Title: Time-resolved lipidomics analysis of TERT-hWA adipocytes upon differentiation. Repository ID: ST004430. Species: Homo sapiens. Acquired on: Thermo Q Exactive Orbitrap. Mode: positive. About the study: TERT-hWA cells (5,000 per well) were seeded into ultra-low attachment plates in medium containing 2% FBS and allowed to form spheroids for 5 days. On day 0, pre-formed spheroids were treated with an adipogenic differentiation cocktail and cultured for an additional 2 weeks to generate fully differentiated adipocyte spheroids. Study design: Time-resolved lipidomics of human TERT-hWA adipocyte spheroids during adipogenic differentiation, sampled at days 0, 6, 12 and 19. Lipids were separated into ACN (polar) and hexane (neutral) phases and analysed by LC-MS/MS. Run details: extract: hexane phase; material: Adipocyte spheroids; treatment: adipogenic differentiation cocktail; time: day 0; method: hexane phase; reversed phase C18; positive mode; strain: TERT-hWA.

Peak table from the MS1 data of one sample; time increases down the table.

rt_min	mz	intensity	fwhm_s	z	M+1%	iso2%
7.83	698.793	5.2e4	394	-	-	-
7.83	253.216	3.3e4	43	-	-	-
7.87	426.314	1.7e5	11	-	-	-
7.87	562.484	6.8e4	43	-	-	-
7.87	442.390	5.1e4	27	-	-	-
7.87	834.767	3.7e4	116	-	-	-
7.87	259.152	3.2e4	40	-	-	-
7.91	463.320	1.4e5	37	1	31	-
7.91	504.860	1.1e5	654	-	-	-
7.91	873.623	4.5e4	16	-	-	-
7.91	672.778	4.4e4	376	-	-	-
7.91	309.168	2.9e4	11	-	-	-
7.96	448.437	6.4e4	24	-	-	-
7.96	589.390	5.0e4	11	-	-	-
8.00	436.871	1.6e5	699	-	-	-
8.00	496.380	9.9e4	8	-	-	-
8.00	352.358	6.9e4	11	-	-	-
8.00	404.265	2.9e4	70	-	-	-
8.00	486.798	2.9e4	51	-	-	-
8.00	344.207	2.9e4	16	-	-	-
8.05	385.874	3.3e4	11	-	-	-
8.09	461.307	1.6e5	13	1	34	-
8.09	558.359	1.3e5	11	-	-	-
8.09	434.306	1.2e5	8	-	-	-
8.09	535.283	9.5e4	13	-	-	-
8.09	307.857	3.1e4	40	-	-	-
8.09	367.173	2.9e4	16	-	-	-
8.09	281.165	2.8e4	59	-	-	-
8.14	604.437	8.2e4	11	-	-	-
8.14	576.406	7.0e4	11	-	-	-
8.14	310.223	4.0e4	199	-	-	-
8.14	316.249	3.6e4	37	-	-	-
8.14	257.100	2.5e4	21	-	-	-
8.18	544.458	1.7e5	24	1	37	-
8.18	592.552	4.8e4	13	-	-	-
8.18	280.249	2.6e4	19	-	-	-
8.23	537.357	9.0e4	21	-	-	-
8.27	686.183	1.5e5	16	1	69	47
8.27	393.340	8.4e4	24	-	-	-
8.27	405.335	3.7e4	24	-	-	-
8.27	439.872	2.7e4	29	-	-	-
8.32	445.335	5.3e4	13	-	-	-
8.32	482.288	3.1e4	11	-	-	-
8.36	475.379	1.8e5	32	1	29	-
8.36	654.248	1.4e5	19	1	57	37
8.36	462.147	5.1e4	91	-	-	-
8.36	371.102	4.2e4	19	-	-	-
8.36	483.292	3.3e4	11	-	-	-
8.40	513.336	4.5e4	27	-	-	-
8.40	257.137	3.6e4	56	-	-	-
8.40	311.185	2.7e4	13	-	-	-
8.40	279.180	2.5e4	30	-	-	-
8.45	578.374	5.0e4	11	-	-	-
8.49	513.301	1.7e5	13	-	-	-
8.49	558.359	1.1e5	11	-	-	-
8.49	535.283	1.0e5	11	-	-	-
8.49	585.359	8.8e4	16	-	-	-
8.49	320.244	3.0e4	57	-	-	-
8.49	672.526	2.7e4	33	-	-	-
8.49	564.816	2.7e4	27	-	-	-
8.54	332.332	5.9e4	22	-	-	-
8.54	696.476	5.3e4	13	-	-	-
8.54	701.432	4.6e4	11	-	-	-
8.54	742.763	2.9e4	62	-	-	-
8.54	283.116	2.8e4	43	-	-	-
8.54	654.333	2.7e4	24	-	-	-
8.58	569.386	1.3e5	11	-	-	-
8.58	724.508	1.1e5	16	1	46	-
8.58	564.430	8.9e4	11	-	-	-
8.58	679.450	5.3e4	11	-	-	-
8.58	476.906	3.3e4	68	-	-	-
8.58	316.176	3.3e4	59	-	-	-
8.67	461.306	1.1e5	8	-	-	-
8.67	548.526	6.4e4	14	-	-	-
8.67	954.758	3.2e4	60	-	-	-
8.67	322.296	3.0e4	49	-	-	-
8.77	404.411	5.4e4	27	-	-	-
8.77	399.251	3.9e4	140	-	-	-
8.81	506.401	1.7e5	11	1	39	-
8.81	316.249	3.3e4	78	-	-	-
8.81	844.795	3.2e4	63	-	-	-
8.81	379.253	2.5e4	19	-	-	-
8.85	489.395	4.7e4	30	-	-	-
8.85	390.249	3.7e4	143	-	-	-
8.85	385.874	2.9e4	22	-	-	-
8.85	311.185	2.8e4	38	-	-	-
8.90	609.396	1.2e5	11	-	-	-
8.90	332.207	6.5e4	405	-	-	-
8.90	511.377	5.8e4	33	-	-	-
8.90	481.474	5.6e4	22	-	-	-
8.90	367.174	2.8e4	11	-	-	-
8.95	383.332	6.1e4	14	-	-	-
8.95	534.453	4.4e4	30	-	-	-
8.95	526.532	2.8e4	14	-	-	-
8.99	662.479	1.1e5	11	-	-	-
8.99	631.474	6.7e4	11	-	-	-
8.99	259.206	2.4e4	32	-	-	-
9.04	499.290	4.5e4	14	-	-	-
9.04	494.335	3.4e4	16	-	-	-
9.04	273.139	2.8e4	30	-	-	-
9.04	283.191	2.8e4	35	-	-	-
9.04	326.254	2.7e4	30	-	-	-
9.08	381.189	2.8e4	65	-	-	-
9.13	754.506	1.5e5	11	-	-	-
9.13	782.537	1.1e5	11	-	-	-
9.13	733.448	9.6e4	11	-	-	-
9.13	778.506	6.5e4	11	-	-	-
9.13	740.766	3.8e4	100	-	-	-
9.13	888.768	3.4e4	73	-	-	-
9.13	1032.774	2.6e4	25	-	-	-
9.13	272.945	2.6e4	32	-	-	-
9.17	368.883	1.9e5	707	-	-	-
9.17	294.264	3.2e4	102	-	-	-
9.17	330.264	3.0e4	25	-	-	-
9.17	319.285	3.0e4	14	-	-	-
9.17	271.153	2.7e4	65	-	-	-
9.22	902.754	2.9e4	30	-	-	-
9.26	624.419	1.4e5	11	-	-	-
9.26	607.392	1.4e5	11	-	-	-
9.26	629.373	1.2e5	14	-	-	-
9.26	604.401	1.1e5	11	-	-	-
9.31	713.457	1.1e5	41	-	-	-
9.31	373.070	4.1e4	159	-	-	-
9.31	317.136	3.4e4	27	-	-	-
9.31	760.610	3.4e4	11	-	-	-
9.31	283.116	2.9e4	24	-	-	-
9.35	631.497	1.8e5	14	-	-	-
9.35	504.500	6.2e4	19	-	-	-
9.35	346.347	3.5e4	19	-	-	-
9.35	259.153	3.1e4	43	-	-	-
9.40	333.000	3.5e4	59	-	-	-
9.40	381.342	2.8e4	70	-	-	-
9.44	672.500	1.5e5	11	-	-	-
9.44	760.202	7.6e4	14	1	59	-
9.44	714.461	6.1e4	41	-	-	-
9.44	503.410	4.7e4	30	-	-	-
9.44	548.468	3.6e4	16	-	-	-
9.44	283.176	3.2e4	30	-	-	-
9.44	810.750	2.7e4	30	-	-	-
9.49	610.409	1.9e5	11	1	43	-
9.49	710.492	1.7e5	11	-	-	-
9.49	715.446	1.2e5	11	-	-	-
9.49	602.422	1.2e5	11	-	-	-
9.49	572.489	9.1e4	13	-	-	-
9.49	959.660	8.0e4	11	-	-	-
9.49	644.468	8.0e4	11	-	-	-
9.49	565.388	6.3e4	13	-	-	-
9.49	666.604	5.2e4	27	-	-	-
9.49	408.333	2.8e4	35	-	-	-
9.49	271.227	2.7e4	22	-	-	-
9.53	640.589	6.5e4	22	-	-	-
9.53	525.393	3.9e4	32	-	-	-
9.53	431.238	3.5e4	116	-	-	-
9.53	393.288	3.1e4	19	-	-	-
9.58	507.348	1.1e5	8	-	-	-
9.58	324.275	2.7e4	67	-	-	-
9.58	280.212	2.6e4	27	-	-	-
9.62	427.847	4.2e4	402	-	-	-
9.62	348.348	3.1e4	35	-	-	-
9.62	482.288	2.7e4	49	-	-	-
9.67	281.165	4.2e4	102	-	-	-
9.67	742.763	3.1e4	27	-	-	-
9.67	422.385	3.0e4	29	-	-	-
9.67	385.874	2.8e4	37	-	-	-
9.71	766.779	4.7e4	400	-	-	-
9.71	326.254	3.5e4	32	-	-	-
9.76	352.103	4.7e4	151	-	-	-
9.76	433.365	3.3e4	19	-	-	-
9.85	271.033	7.1e4	289	-	-	-
9.85	267.158	4.8e4	290	-	-	-
9.85	399.179	4.4e4	180	-	-	-
9.85	327.382	3.3e4	86	-	-	-
9.85	479.395	2.6e4	19	-	-	-
9.85	635.880	2.6e4	19	-	-	-
9.89	309.204	6.3e4	210	-	-	-
9.89	383.332	5.0e4	11	-	-	-
9.89	625.851	3.2e4	51	-	-	-
9.89	309.284	3.1e4	29	-	-	-
9.89	803.544	3.0e4	19	-	-	-
9.89	255.121	2.8e4	27	-	-	-
9.94	808.754	2.9e4	24	-	-	-
9.98	351.100	1.8e5	274	-	-	-
9.98	517.426	1.5e5	48	-	-	-
9.98	525.301	1.1e5	13	-	-	-
9.98	286.274	3.4e4	188	-	-	-
9.98	302.233	3.2e4	35	-	-	-
9.98	271.153	3.2e4	51	-	-	-
9.98	283.116	2.9e4	19	-	-	-
10.02	261.110	6.0e4	335	-	-	-
10.02	740.766	3.9e4	29	-	-	-
10.07	496.827	3.3e4	35	-	-	-
10.07	330.264	2.8e4	16	-	-	-
10.11	580.495	8.6e4	13	-	-	-
10.11	360.363	6.5e4	19	-	-	-
10.11	460.473	5.8e4	16	-	-	-
10.11	555.382	4.5e4	32	-	-	-
10.16	562.484	1.2e5	43	1	43	-
10.16	317.115	1.1e5	164	-	-	-
10.16	692.481	9.9e4	13	1	46	-
10.16	647.424	9.5e4	21	1	45	-
